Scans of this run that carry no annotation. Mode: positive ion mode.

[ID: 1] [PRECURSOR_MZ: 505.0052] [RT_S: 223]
m/e          rel. int.
155.014      20
196.856      20
219.222      20
251.909      20
258.220      20
300.119      20
305.996      20
311.269      100
311.805      40
312.930      20
324.261      20
354.940      100
372.180      20
372.969      40
384.968      100
391.250      20
402.976      40
444.966      80

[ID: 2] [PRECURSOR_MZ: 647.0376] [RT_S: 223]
m/e          rel. int.
54.037       20
265.191      20
278.750      20
283.853      20
295.250      20
301.177      20
354.948      20
372.212      20
383.924      20
384.941      20
387.302      40
434.346      20
444.992      20
463.866      20
467.198      20
496.981      60
587.016      100
647.042      40

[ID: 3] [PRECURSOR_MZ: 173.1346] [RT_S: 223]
m/e          rel. int.
41.039       5
42.034       18
43.057       9
44.052       32
55.021       5
59.064       7
69.075       11
71.063       11
73.073       5
82.998       5
85.080       5
86.099       100
97.067       5
127.129      9
173.135      5

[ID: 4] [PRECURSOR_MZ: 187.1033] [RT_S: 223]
m/e          rel. int.
40.039       17
56.965       69
69.069       34
70.062       17
73.029       34
77.098       17
80.059       34
81.071       17
83.091       34
85.030       100
85.976       17
86.096       34
88.024       52
88.986       17
98.006       17
100.990      34
102.859      17
114.960      17

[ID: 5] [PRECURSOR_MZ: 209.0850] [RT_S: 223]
m/e          rel. int.
43.021       33
54.957       33
59.972       33
66.045       33
68.896       33
86.098       33
93.076       33
98.877       33
102.981      33
105.058      33
108.958      33
120.006      33
122.051      33
123.953      33
124.075      67
126.982      33
161.147      67
194.158      100

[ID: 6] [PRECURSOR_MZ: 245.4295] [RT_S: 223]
m/e          rel. int.
57.071       3
60.082       4
85.030       100

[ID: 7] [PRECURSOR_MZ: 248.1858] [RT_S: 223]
m/e          rel. int.
57.069       5
60.083       6
85.030       100
86.034       52
87.035       52

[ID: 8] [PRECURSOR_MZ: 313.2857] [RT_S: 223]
m/e          rel. int.
57.071       45
66.895       15
67.015       15
71.088       45
81.071       30
85.030       100
86.034       60
87.034       60
91.056       45
95.089       45
99.083       15
109.105      15
123.024      15
136.057      15
137.061      15
199.983      60
257.250      30
272.036      30

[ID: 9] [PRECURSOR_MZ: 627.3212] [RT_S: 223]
m/e          rel. int.
133.108      25
135.123      50
146.106      25
155.017      50
156.920      25
195.820      25
205.986      50
234.791      50
269.238      50
293.242      75
311.249      100
318.095      50
350.374      50
367.332      100
385.294      50
422.810      50
567.031      50
627.329      100

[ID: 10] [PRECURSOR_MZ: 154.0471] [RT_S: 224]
m/e          rel. int.
65.041       7
75.023       4
91.057       53
92.064       4
102.048      7
104.051      4
109.057      4
111.094      7
117.060      15
118.069      99
119.076      100
129.053      4
133.054      7
150.084      7

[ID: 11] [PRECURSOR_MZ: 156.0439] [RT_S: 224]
m/e          rel. int.
56.048       12
56.966       18
65.042       6
65.963       6
70.042       6
72.941       6
75.026       6
82.054       12
83.064       18
90.039       6
91.056       31
93.046       12
95.064       12
102.049      12
104.049      12
110.075      31
118.069      100
119.076      70

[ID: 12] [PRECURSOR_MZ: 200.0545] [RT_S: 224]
m/e          rel. int.
91.057       15
98.978       18
118.069      54
119.078      63
154.046      100

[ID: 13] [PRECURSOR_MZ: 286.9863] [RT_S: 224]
m/e          rel. int.
91.057       9
98.979       18
102.049      4
113.019      4
116.992      4
118.068      46
119.076      50
154.046      100
154.935      20
196.952      11
198.967      22
214.960      20

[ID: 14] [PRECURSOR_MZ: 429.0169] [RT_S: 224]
m/e          rel. int.
112.049      18
142.065      18
147.081      18
153.804      18
155.038      18
156.953      18
184.959      18
194.934      18
198.957      18
238.011      18
238.955      18
256.982      36
266.962      36
278.966      72
316.998      36
338.983      54
347.004      100
369.001      72

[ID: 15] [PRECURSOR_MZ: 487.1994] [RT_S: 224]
m/e          rel. int.
112.055      100
244.103      8

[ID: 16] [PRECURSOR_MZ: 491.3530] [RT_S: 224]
m/e          rel. int.
112.052      100
244.107      20
246.175      24

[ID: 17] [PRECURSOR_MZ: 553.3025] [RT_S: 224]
m/e          rel. int.
68.028       20
112.052      20
121.108      40
155.017      100
157.925      20
165.813      20
218.912      20
219.220      20
237.229      40
246.173      40
251.271      20
261.848      20
261.991      20
310.043      20
311.267      80
317.075      40
334.940      20
335.957      20

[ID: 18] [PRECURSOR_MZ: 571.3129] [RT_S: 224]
m/e          rel. int.
113.134      6
219.224      6
237.229      9
311.264      100
481.001      6

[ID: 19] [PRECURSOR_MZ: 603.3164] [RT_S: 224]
m/e          rel. int.
40.958       25
85.099       25
95.932       25
117.076      25
123.123      25
137.140      25
142.075      25
155.017      50
175.160      50
269.240      50
284.211      50
287.256      50
311.269      100
342.313      50
343.318      50
361.291      50
585.311      50
592.763      50

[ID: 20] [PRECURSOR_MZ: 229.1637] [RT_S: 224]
m/e          rel. int.
44.051       11
55.914       6
56.968       6
69.070       17
70.071       28
71.951       6
74.942       6
86.099       56
98.972       6
101.080      6
115.967      6
116.076      100
130.095      11
138.840      6
138.959      6
146.921      11
161.925      6
183.103      17

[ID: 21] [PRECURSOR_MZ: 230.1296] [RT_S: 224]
m/e          rel. int.
54.986       3
56.966       92
62.911       3
70.068       17
71.073       3
71.957       3
82.981       3
85.010       3
86.101       10
87.102       7
98.979       100
100.994      36
106.967      3
109.024      3
110.977      3
116.082      3
116.987      3
128.986      14

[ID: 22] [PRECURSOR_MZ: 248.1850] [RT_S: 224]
m/e          rel. int.
57.071       3
60.082       3
85.030       49
86.034       28
87.035       27
112.055      100

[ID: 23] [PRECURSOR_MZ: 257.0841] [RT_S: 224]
m/e          rel. int.
54.985       6
71.952       6
85.029       12
86.036       12
87.035       12
98.976       100
103.917      6
112.050      6
112.925      12
124.989      6
153.060      6
154.058      12
154.939      30
156.967      6
158.940      6
181.986      6
185.024      24
197.019      6

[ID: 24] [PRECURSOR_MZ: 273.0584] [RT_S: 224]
m/e          rel. int.
52.002       33
56.966       33
60.956       33
98.980       33
111.939      33
128.007      33
130.996      67
137.941      33
141.003      33
142.876      33
148.042      67
148.936      33
150.046      33
152.074      100
162.085      33
176.095      33
181.793      33
182.958      33

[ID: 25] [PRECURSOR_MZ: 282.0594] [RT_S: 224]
m/e          rel. int.
51.967       9
59.049       9
92.901       9
98.979       18
101.065      9
122.978      9
127.053      9
128.043      9
131.000      9
135.009      9
136.074      18
149.997      18
150.972      100
154.053      9
156.004      9
168.986      18
187.201      9
240.995      18

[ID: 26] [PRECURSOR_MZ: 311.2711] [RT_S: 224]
m/e          rel. int.
53.039       34
55.056       51
57.072       51
67.053       34
69.072       68
71.087       34
79.065       17
81.073       34
83.089       51
93.077       34
95.092       51
97.102       51
107.087      34
109.107      34
121.106      100
135.121      34
182.987      34
251.048      34

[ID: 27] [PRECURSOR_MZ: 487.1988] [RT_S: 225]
m/e          rel. int.
112.053      100
244.101      6

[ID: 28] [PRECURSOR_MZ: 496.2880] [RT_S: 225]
m/e          rel. int.
112.055      100
244.101      8
253.179      3
311.267      11

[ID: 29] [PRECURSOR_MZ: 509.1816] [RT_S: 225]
m/e          rel. int.
134.037      15
266.086      100

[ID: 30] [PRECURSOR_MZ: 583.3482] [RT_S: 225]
m/e          rel. int.
71.087       5
83.086       5
85.111       5
95.092       5
98.987       5
109.101      7
111.121      5
123.125      5
127.040      5
134.044      5
155.014      69
266.086      84
267.279      14
317.075      16
341.321      100
421.288      21
429.334      15
565.345      9

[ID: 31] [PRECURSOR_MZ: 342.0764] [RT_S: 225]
m/e          rel. int.
95.025       4
112.055      100
150.000      6
210.025      18
210.980      3

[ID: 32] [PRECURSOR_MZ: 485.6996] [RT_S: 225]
m/e          rel. int.
43.957       25
54.017       25
98.979       25
99.088       25
112.053      50
119.994      25
141.994      25
150.003      50
165.186      25
168.006      25
190.973      25
193.037      25
210.027      100
240.993      25
242.085      25
384.965      75
426.021      50
444.968      50

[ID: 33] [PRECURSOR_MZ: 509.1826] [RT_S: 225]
m/e          rel. int.
134.037      17
266.084      100

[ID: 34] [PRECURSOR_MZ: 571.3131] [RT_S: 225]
m/e          rel. int.
57.063       4
102.863      4
112.053      4
119.986      4
134.035      21
139.112      4
155.016      4
169.123      4
176.184      4
197.130      7
201.002      4
211.155      4
266.084      100
311.269      63
324.033      4
328.236      11
450.980      11
481.007      7

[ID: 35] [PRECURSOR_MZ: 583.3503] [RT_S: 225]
m/e          rel. int.
71.086       8
73.953       6
83.085       6
85.099       6
95.091       6
97.107       11
109.105      6
123.120      6
155.014      95
243.043      6
265.257      6
267.277      32
311.274      14
317.081      14
341.316      100
421.294      21
429.340      15
565.329      11

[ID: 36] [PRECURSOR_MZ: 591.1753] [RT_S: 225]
m/e          rel. int.
76.094       7
112.055      100
155.016      28
220.965      7
242.240      7
244.105      21
244.942      7
267.282      7
295.743      7
311.006      7
317.073      14
320.302      7
321.911      7
330.230      7
341.316      35
348.068      14
421.288      21
570.235      14

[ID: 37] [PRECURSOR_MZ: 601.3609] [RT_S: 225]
m/e          rel. int.
155.016      15
261.046      3
267.275      3
317.078      6
335.097      3
341.316      100
342.321      6
421.280      7
429.328      3
565.342      6

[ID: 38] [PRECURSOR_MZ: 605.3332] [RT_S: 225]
m/e          rel. int.
155.016      36
156.013      18
163.142      9
168.937      9
177.139      9
198.937      9
208.054      9
212.835      9
247.960      9
289.265      18
341.323      100
342.324      27
343.326      18
363.305      36
421.285      18
461.030      18
471.042      18
565.342      27

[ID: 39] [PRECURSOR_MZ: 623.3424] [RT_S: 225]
m/e          rel. int.
91.966       5
155.014      8
185.168      3
199.886      3
203.062      5
205.160      3
265.023      5
283.027      11
289.253      5
301.028      5
341.318      8
351.211      5
357.053      5
363.308      15
364.299      5
443.271      17
605.339      5
623.333      100

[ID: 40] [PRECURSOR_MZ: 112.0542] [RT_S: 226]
m/e          rel. int.
40.021       4
42.035       10
52.021       19
67.030       19
68.015       12
69.047       16
71.028       3
94.044       15
95.026       100
112.055      24

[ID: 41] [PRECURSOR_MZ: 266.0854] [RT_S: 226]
m/e          rel. int.
85.029       47
105.034      5
134.035      100
136.064      4
148.066      4

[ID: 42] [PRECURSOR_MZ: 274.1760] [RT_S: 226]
m/e          rel. int.
43.054       5
57.033       11
60.083       16
71.054       16
71.954       5
72.081       5
85.030       100
85.884       5
101.948      5
102.097      5
105.035      5
110.979      11
113.063      5
130.915      5
134.035      29
136.065      16
145.052      11
162.120      11

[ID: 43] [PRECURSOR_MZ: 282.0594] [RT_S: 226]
m/e          rel. int.
57.071       35
89.977       18
98.978       53
99.081       18
118.046      18
122.977      18
136.065      18
137.048      18
139.074      18
150.000      18
150.971      100
152.045      18
168.988      35
172.822      18
194.024      18
212.966      18
223.990      18
241.008      35

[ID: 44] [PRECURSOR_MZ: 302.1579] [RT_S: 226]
m/e          rel. int.
42.035       10
59.062       100
70.068       7
112.055      36

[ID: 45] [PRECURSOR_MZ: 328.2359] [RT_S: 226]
m/e          rel. int.
59.065       7
70.067       100
72.084       5
86.099       7
98.982       7
112.053      7
116.076      5
154.940      5
169.138      9
183.160      9
198.971      11
214.958      50
226.967      5
232.967      5

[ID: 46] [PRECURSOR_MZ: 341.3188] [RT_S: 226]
m/e          rel. int.
46.066       40
57.075       40
69.076       20
71.089       40
81.993       20
98.978       20
112.059      20
117.074      20
150.003      20
150.984      20
154.940      20
182.081      20
191.031      20
193.997      20
205.964      20
214.958      100
222.964      20
240.008      40

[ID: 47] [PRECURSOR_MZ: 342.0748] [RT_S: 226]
m/e          rel. int.
45.031       4
98.975       12
99.094       8
110.979      4
112.050      20
113.975      4
131.993      4
138.956      4
150.003      58
168.019      8
198.981      8
210.025      100
210.982      36
222.025      16
224.046      12
228.044      8
228.998      8
234.025      8

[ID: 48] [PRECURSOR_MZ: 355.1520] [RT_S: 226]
m/e          rel. int.
94.042       4
95.027       5
112.052      100
150.000      4
182.985      4
210.025      5
210.986      9
211.822      4
223.004      4

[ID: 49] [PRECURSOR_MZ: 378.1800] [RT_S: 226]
m/e          rel. int.
56.082       33
60.051       33
108.146      33
112.056      100
120.089      100
130.048      33
134.042      33
135.009      33
154.044      33
160.943      33
170.970      33
174.027      33
176.933      33
179.108      33
217.082      33
220.145      33
223.147      33
249.133      67

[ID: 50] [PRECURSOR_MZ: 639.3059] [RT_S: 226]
m/e          rel. int.
43.042       5
80.875       5
89.927       5
112.059      20
178.118      5
244.101      20
294.198      5
309.197      5
384.924      5
409.815      5
416.020      5
420.657      5
422.235      5
458.966      5
459.231      5
490.846      5
511.719      5
639.304      100

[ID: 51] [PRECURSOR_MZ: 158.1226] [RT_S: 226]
m/e          rel. int.
46.066       8
54.992       8
56.054       8
57.937       8
58.067       32
67.058       8
69.060       8
70.069       16
71.051       16
72.085       16
74.913       8
84.082       24
86.100       16
98.098       54
98.982       40
102.055      45
112.116      16
158.125      100

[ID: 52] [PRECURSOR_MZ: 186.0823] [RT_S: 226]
m/e          rel. int.
43.016       33
44.051       33
55.047       33
82.999       33
84.011       33
84.995       100
93.058       67
98.068       33
102.061      67
103.010      67
113.009      33
114.012      33
122.101      29
123.060      29
124.052      33
125.162      29
158.127      67
168.038      33

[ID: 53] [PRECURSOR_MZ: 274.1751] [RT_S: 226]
m/e          rel. int.
46.898       10
59.063       10
60.084       10
60.997       10
70.068       21
71.053       21
72.086       10
82.979       21
85.030       100
95.096       10
98.965       10
100.990      10
102.099      10
113.064      21
144.106      10
145.104      10
146.892      10
157.798      10

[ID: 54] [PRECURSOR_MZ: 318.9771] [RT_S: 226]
m/e          rel. int.
43.020       43
73.071       50
85.030       100
142.041      50
154.932      50
157.052      50
184.914      50
186.003      100
186.941      50
198.959      50
200.972      100
202.222      50
205.130      50
214.965      50
228.907      50
236.922      50
256.973      100
276.201      100

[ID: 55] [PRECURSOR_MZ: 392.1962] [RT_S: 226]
m/e          rel. int.
67.082       33
70.074       33
112.051      33
116.071      67
136.074      100
149.029      67
150.040      33
182.856      33
184.954      100
202.960      67
218.946      33
220.763      33
226.959      67
246.970      33
266.121      33
279.145      33
290.975      67
303.298      33

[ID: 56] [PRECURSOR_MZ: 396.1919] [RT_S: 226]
m/e          rel. int.
102.058      6
113.055      4
120.083      100
130.053      4
203.128      4
207.123      4
247.116      4
249.133      7
267.137      4

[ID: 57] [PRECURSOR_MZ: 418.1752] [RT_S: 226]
m/e          rel. int.
53.899       12
103.859      12
112.056      12
120.083      58
170.049      12
173.135      12
174.137      23
175.115      12
184.944      23
188.069      23
242.917      23
244.978      47
256.975      35
299.110      23
316.998      100
317.129      35
400.157      23
418.174      98

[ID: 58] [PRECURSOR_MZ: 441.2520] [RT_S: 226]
m/e          rel. int.
66.932       8
83.886       8
85.891       8
120.083      100
172.057      8
173.127      17
182.030      8
219.884      8
249.144      8
256.986      8
259.120      25
267.147      25
268.713      8
270.014      8
272.936      8
307.032      8
314.274      8
378.191      17

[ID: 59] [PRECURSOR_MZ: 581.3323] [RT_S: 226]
m/e          rel. int.
55.042       5
69.072       5
81.074       11
95.091       11
109.027      11
112.054      5
113.032      5
120.085      5
121.106      5
135.117      11
155.012      98
247.258      11
265.259      39
317.081      21
339.299      100
419.272      16
427.319      27
563.326      16

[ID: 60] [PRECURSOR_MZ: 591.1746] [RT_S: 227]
m/e          rel. int.
112.055      100
116.006      5
155.021      10
176.229      5
191.090      5
195.040      5
228.204      5
244.105      15
255.751      5
265.269      5
308.726      5
317.071      10
319.046      5
332.256      5
339.302      26
348.077      10
427.334      10
440.997      10

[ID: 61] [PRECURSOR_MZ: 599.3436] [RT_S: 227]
m/e          rel. int.
81.072       5
155.019      9
243.039      5
261.049      5
265.255      9
317.069      7
335.082      5
339.304      100
340.307      7
419.284      5
427.319      12
563.323      12
564.328      5

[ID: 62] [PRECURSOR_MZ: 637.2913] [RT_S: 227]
m/e          rel. int.
48.004       5
109.027      5
171.090      5
174.181      5
177.826      5
265.259      5
295.168      5
317.061      5
322.156      10
325.162      5
339.302      21
340.291      5
343.180      5
401.198      5
457.216      26
475.234      10
548.334      10
637.289      100

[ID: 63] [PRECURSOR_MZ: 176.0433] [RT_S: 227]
m/e          rel. int.
42.033       7
44.051       7
56.050       13
57.989       13
58.995       78
70.066       7
71.073       7
72.045       7
76.023       7
77.999       7
84.047       65
85.020       13
86.010       100
86.995       7
104.996      7
106.846      7
112.022      39
116.936      13

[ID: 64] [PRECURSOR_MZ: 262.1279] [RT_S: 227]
m/e          rel. int.
46.064       67
49.931       33
58.977       33
72.082       67
82.033       33
86.009       67
91.056       67
98.074       100
98.978       67
99.976       33
100.982      33
102.971      67
118.065      33
119.055      67
123.049      100
142.043      100
146.064      67
188.077      67

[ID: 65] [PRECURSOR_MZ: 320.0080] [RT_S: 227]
m/e          rel. int.
62.050       67
74.015       33
74.935       100
81.997       67
101.081      33
117.932      33
122.017      33
155.032      67
157.017      33
171.088      67
172.009      67
174.022      33
188.941      33
192.000      100
192.819      33
194.005      33
223.988      67
238.011      67

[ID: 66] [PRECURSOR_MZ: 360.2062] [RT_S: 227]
m/e          rel. int.
61.997       19
70.067       75
86.029       19
98.947       19
116.070      19
117.143      19
120.088      56
138.147      19
138.979      19
184.948      100
210.988      75
213.137      94
214.973      38
229.003      56
239.997      56
256.975      56
258.975      38
301.021      38

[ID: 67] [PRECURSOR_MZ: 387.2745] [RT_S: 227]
m/e          rel. int.
40.915       50
59.050       50
72.080       100
112.042      50
136.066      50
143.114      50
144.058      50
202.956      50
214.959      50
217.165      50
232.997      50
256.975      100
268.950      50
274.951      50
278.959      100
286.985      50
296.936      50
338.135      50

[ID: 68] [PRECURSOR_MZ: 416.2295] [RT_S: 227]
m/e          rel. int.
46.065       5
60.057       5
71.090       10
85.108       5
86.099       10
111.052      10
119.090      5
121.927      5
127.129      10
129.066      5
138.877      5
153.064      5
155.009      5
173.133      100
174.196      10
226.198      5
244.982      10
316.998      15

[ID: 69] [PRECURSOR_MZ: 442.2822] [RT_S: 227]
m/e          rel. int.
46.067       25
70.068       100
86.895       25
120.080      25
121.088      25
173.137      50
211.151      75
245.123      25
259.115      25
260.121      25
268.172      25
269.075      25
270.136      25
278.959      25
282.198      25
284.920      25
286.193      50
307.805      25

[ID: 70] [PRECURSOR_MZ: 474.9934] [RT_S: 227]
m/e          rel. int.
46.978       16
179.986      16
189.980      33
228.903      16
232.071      16
257.068      16
270.922      33
287.750      16
288.929      16
293.994      16
308.738      16
310.972      33
312.195      16
313.958      16
323.017      16
342.938      100
384.960      49
414.973      66

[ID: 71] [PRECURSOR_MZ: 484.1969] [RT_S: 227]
m/e          rel. int.
71.957       50
84.006       50
88.891       50
99.111       50
112.056      100
161.920      50
211.156      50
214.006      50
223.099      50
241.085      50
246.997      50
262.021      50
268.039      50
279.222      50
289.046      50
293.040      50
300.056      50
412.069      100

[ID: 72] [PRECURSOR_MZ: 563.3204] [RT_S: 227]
m/e          rel. int.
42.029       33
89.937       67
107.099      33
120.112      33
220.272      33
228.924      33
249.788      33
259.985      33
271.045      33
282.936      33
286.243      33
308.040      33
339.299      67
355.420      33
417.189      33
426.007      33
443.044      33
444.984      100

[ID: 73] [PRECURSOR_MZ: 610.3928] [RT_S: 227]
m/e          rel. int.
73.049       12
126.918      6
147.073      12
184.078      38
199.815      6
201.954      6
221.091      38
267.006      12
281.073      18
294.688      6
295.966      6
296.786      6
315.784      12
355.086      100
371.126      12
400.996      12
415.044      18
489.074      18

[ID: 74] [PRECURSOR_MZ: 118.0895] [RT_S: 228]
m/e          rel. int.
41.909       7
44.051       6
44.980       6
46.027       7
47.973       6
49.032       6
55.058       6
55.941       6
56.049       6
58.067       100
59.073       21
65.040       6
65.941       6
67.080       6
72.082       14
91.053       7
100.118      7
118.091      14

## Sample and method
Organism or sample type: Homo sapiens
Instrument: ABI Sciex 6600 TripleTOF
Run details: material: breast cancer cells; genotype: wild type; strain: MCF-7; chromatography: Reversed phase; ACQUITY UPLC BEH Amide (100 x 2.1mm,1.7um)
Dataset: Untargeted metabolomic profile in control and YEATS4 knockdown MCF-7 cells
